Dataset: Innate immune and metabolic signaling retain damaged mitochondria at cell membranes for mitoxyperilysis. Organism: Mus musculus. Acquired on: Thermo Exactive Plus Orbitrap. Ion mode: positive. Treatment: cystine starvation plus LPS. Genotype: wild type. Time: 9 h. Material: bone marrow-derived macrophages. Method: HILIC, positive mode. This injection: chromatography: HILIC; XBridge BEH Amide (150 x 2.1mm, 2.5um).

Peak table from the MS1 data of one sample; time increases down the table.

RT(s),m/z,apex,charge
1045,899.0321,3.7e5,-
1045,90.0548,2.7e5,-
1045,309.2029,2.6e5,-
1045,469.0747,2.6e5,-
1045,655.9705,2.5e5,-
1045,157.0834,2.3e5,-
1045,366.1504,2.2e5,-
1045,104.9805,2.1e5,-
1045,269.0490,1.9e5,-
1047,575.0470,1.0e6,1
1047,313.0349,1.0e6,-
1047,775.5262,5.4e5,1
1047,399.0716,5.1e5,-
1047,791.0325,5.0e5,-
1047,168.0993,4.5e5,-
1047,559.0433,4.2e5,-
1047,603.0701,3.9e5,-
1047,439.0641,3.7e5,-
1047,491.0564,3.4e5,-
1047,521.0678,3.4e5,-
1047,448.1535,2.7e5,-
1047,652.5236,2.7e5,-
1047,671.0571,2.3e5,-
1047,735.0253,2.1e5,-
1049,809.5209,1.7e6,1
1049,850.5215,1.5e6,-
1049,202.0059,1.5e6,-
1049,768.5186,1.4e6,-
1049,727.5182,1.2e6,1
1049,343.0454,9.2e5,-
1049,810.0228,7.9e5,-
1049,686.5156,7.8e5,-
1049,165.0326,7.7e5,1
1049,299.0192,6.5e5,-
1049,677.9747,4.9e5,-
1049,589.0543,3.9e5,-
1049,645.0796,3.6e5,-
1049,645.5155,3.4e5,-
1049,507.0519,2.9e5,-
1049,213.9618,2.9e5,-
1049,545.0283,2.8e5,-
1049,330.0389,2.5e5,-
1049,185.0887,1.9e5,-
1051,891.5233,1.2e6,2
1051,312.0397,9.3e5,-
1051,148.0343,6.8e5,-
1051,851.0233,6.1e5,2
1051,769.0205,5.4e5,-
1051,728.0200,5.1e5,2
1051,476.0456,4.3e5,-
1051,558.0477,3.4e5,-
1051,268.9512,3.3e5,-
1051,120.0654,2.2e5,-
1051,263.0732,1.8e5,-
1054,269.1149,6.7e5,-
1054,617.0483,3.1e5,-
1054,620.0436,2.6e5,-
1054,567.9882,2.2e5,-
1056,192.0240,1.0e6,-
1056,378.0111,5.4e5,-
1056,624.0193,5.1e5,-
1056,352.0538,5.0e5,-
1056,374.0358,4.6e5,-
1056,185.1815,4.1e5,-
1056,193.0832,3.0e5,-
1056,499.9827,3.0e5,-
1056,433.3301,2.0e5,-
1056,265.1110,1.8e5,-
1058,214.0059,1.4e6,-
1058,296.0084,1.3e6,-
1058,237.0452,9.6e5,-
1058,542.0180,7.6e5,-
1058,319.0478,7.4e5,-
1058,460.0144,6.4e5,-
1058,104.9639,4.8e5,-
1058,706.0216,4.4e5,-
1058,831.9937,3.6e5,-
1058,565.0568,3.2e5,-
1058,788.0243,2.9e5,-
1058,456.0391,2.5e5,-
1058,319.2598,2.2e5,-
1058,105.0038,2.1e5,-
1060,377.1048,5.6e5,-
1060,421.1309,5.6e5,-
1060,104.0787,5.3e5,-
1060,483.0539,4.3e5,-
1060,729.0610,3.2e5,-
1060,256.0899,2.9e5,-
1060,391.1205,2.5e5,-
1060,815.5201,2.2e5,-
1063,384.0758,2.4e6,1
1063,772.1067,1.6e6,-
1063,548.0828,1.2e6,-
1063,86.0963,1.1e6,-
1063,466.0792,1.1e6,-
1063,807.5619,9.1e5,-
1063,281.0883,8.4e5,-
1063,854.1092,8.2e5,-
1063,766.5603,7.8e5,2
1063,280.9765,7.2e5,-
1063,362.9789,5.9e5,-
1063,248.0650,5.6e5,-
1063,278.0715,5.3e5,-
1063,725.5602,5.0e5,-
1063,721.5166,4.0e5,-
1063,442.0776,3.3e5,-
1063,354.0080,2.7e5,-
1063,139.0977,2.3e5,-
1063,68.6140,2.3e5,-
1063,497.0027,2.2e5,-
1065,288.2021,7.8e5,-
1065,104.1347,5.2e5,-
1065,448.1421,4.9e5,-
1065,310.1840,4.7e5,-
1065,332.1658,4.4e5,-
1065,836.0079,4.3e5,-
1065,188.0349,3.8e5,-
1065,467.1190,3.0e5,-
1065,643.5572,2.0e5,-
1067,842.9738,2.1e6,-
1067,445.1217,1.8e6,-
1067,423.1397,1.3e6,-
1067,609.1275,1.2e6,-
1067,169.0581,1.0e6,-
1067,713.1116,1.0e6,-
1067,549.1071,8.8e5,-
1067,467.1037,8.4e5,-
1067,795.1133,7.8e5,-
1067,527.1251,7.4e5,-
1067,683.0555,7.3e5,-
1067,269.1128,6.7e5,-
1067,360.0742,4.6e5,-
1067,105.0204,4.3e5,-
1067,847.0603,4.0e5,-
1067,414.9993,2.9e5,-
1067,691.1286,2.9e5,-
1067,433.2397,1.8e5,-
1069,801.9741,2.6e6,1
1069,514.9239,2.4e6,1
1069,842.9330,2.2e6,1
1069,601.0545,1.7e6,1
1069,519.0518,1.3e6,-
1069,437.0483,1.2e6,-
1069,410.9380,1.2e6,-
1069,802.4758,1.1e6,-
1069,843.4758,8.9e5,-
1069,273.0427,8.7e5,-
1069,884.4780,6.6e5,-
1069,284.9713,6.5e5,-
1069,765.0585,6.0e5,-
1069,538.0286,3.8e5,-
1069,620.0303,3.6e5,-
1069,213.0219,3.5e5,-
1069,883.9339,2.7e5,-
1069,292.0192,2.7e5,-
1069,667.9376,2.4e5,-
1069,578.0212,2.1e5,-
1069,151.0476,2.0e5,-
1069,882.9810,2.0e5,-
1072,432.9202,2.2e6,-
1072,883.9768,1.8e6,1
1072,74.0963,1.7e6,-
1072,638.4700,1.2e6,-
1072,720.4728,1.2e6,-
1072,210.0167,1.0e6,-
1072,473.9634,8.1e5,-
1072,515.4669,8.0e5,-
1072,374.0221,7.1e5,-
1072,656.9472,7.0e5,-
1072,199.9904,6.8e5,-
1072,460.9775,4.5e5,-
1072,281.9928,4.5e5,-
1072,528.0022,3.5e5,-
1072,542.9809,3.4e5,-
1072,414.1689,3.3e5,-
1072,448.9775,3.1e5,-
1072,456.0254,2.9e5,-
1072,637.9269,2.9e5,-
1072,530.9813,2.8e5,-
1072,707.9473,2.5e5,-
1072,414.0151,2.5e5,-
1072,662.9882,2.5e5,-
1072,363.9958,2.2e5,-
1072,393.0172,2.1e5,-
1072,202.9690,2.1e5,-
1072,610.0032,1.9e5,-
1072,620.9698,1.8e5,-
1074,164.1364,2.1e6,-
1074,597.4693,1.5e6,-
1074,679.4710,1.4e6,-
1074,556.4676,1.3e6,-
1074,296.9715,5.4e5,-
1074,274.9897,5.1e5,-
1074,719.9289,4.6e5,-
1074,378.9743,4.4e5,-
1074,578.4771,4.2e5,-
1074,178.0084,3.4e5,-
1074,624.9828,3.1e5,-
1074,124.9373,2.9e5,-
1074,789.9508,2.0e5,-
